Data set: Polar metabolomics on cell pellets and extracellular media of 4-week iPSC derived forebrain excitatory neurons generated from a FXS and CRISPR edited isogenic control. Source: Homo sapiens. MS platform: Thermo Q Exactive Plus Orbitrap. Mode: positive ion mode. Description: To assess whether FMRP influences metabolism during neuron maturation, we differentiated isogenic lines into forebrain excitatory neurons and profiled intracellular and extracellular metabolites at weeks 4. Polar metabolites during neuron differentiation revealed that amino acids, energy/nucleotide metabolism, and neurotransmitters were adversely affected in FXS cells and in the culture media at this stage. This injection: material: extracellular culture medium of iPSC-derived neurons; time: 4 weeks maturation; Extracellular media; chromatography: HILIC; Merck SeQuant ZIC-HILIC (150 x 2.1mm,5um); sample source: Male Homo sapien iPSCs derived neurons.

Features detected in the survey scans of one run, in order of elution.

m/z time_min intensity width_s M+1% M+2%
160.902 0.10 2.7e4 10 - -
824.767 0.15 3.3e4 10 - -
332.279 0.17 4.4e4 25 - -
81.071 0.17 3.6e4 63 - -
158.191 0.17 3.0e4 10 - -
272.258 0.20 4.0e4 9 - -
377.229 0.20 2.8e4 17 - -
214.253 0.22 3.8e4 13 - -
214.180 0.22 2.7e4 12 - -
118.087 0.29 7.0e5 10 - -
147.113 0.29 5.6e5 26 - -
192.102 0.29 3.4e4 17 - -
290.269 0.29 2.5e4 10 - -
203.121 0.29 2.5e4 13 - -
125.060 0.29 2.3e4 12 - -
212.128 0.32 2.8e4 13 - -
130.154 0.34 1.3e5 13 - -
982.275 0.34 3.3e4 44 - -
227.139 0.34 3.0e4 17 - -
392.287 0.34 2.7e4 13 - -
190.134 0.34 2.7e4 10 - -
100.113 0.37 5.6e5 10 - -
207.018 0.37 3.5e4 50 - -
146.060 0.37 3.3e4 55 - -
226.123 0.37 3.2e4 26 - -
846.291 0.37 3.1e4 19 - -
283.175 0.37 2.6e4 7 - -
186.088 0.37 2.6e4 15 - -
612.182 0.39 3.8e4 17 - -
119.061 0.39 3.6e4 23 - -
371.101 0.39 2.5e4 6 - -
118.087 0.41 6.8e5 7 - -
154.061 0.41 3.2e4 12 - -
135.081 0.41 3.0e4 15 - -
380.337 0.41 3.0e4 10 - -
210.149 0.41 2.8e4 15 - -
115.076 0.41 2.5e4 12 - -
130.154 0.44 1.5e5 23 - -
105.045 0.44 1.1e5 6 - -
130.144 0.44 3.3e4 12 - -
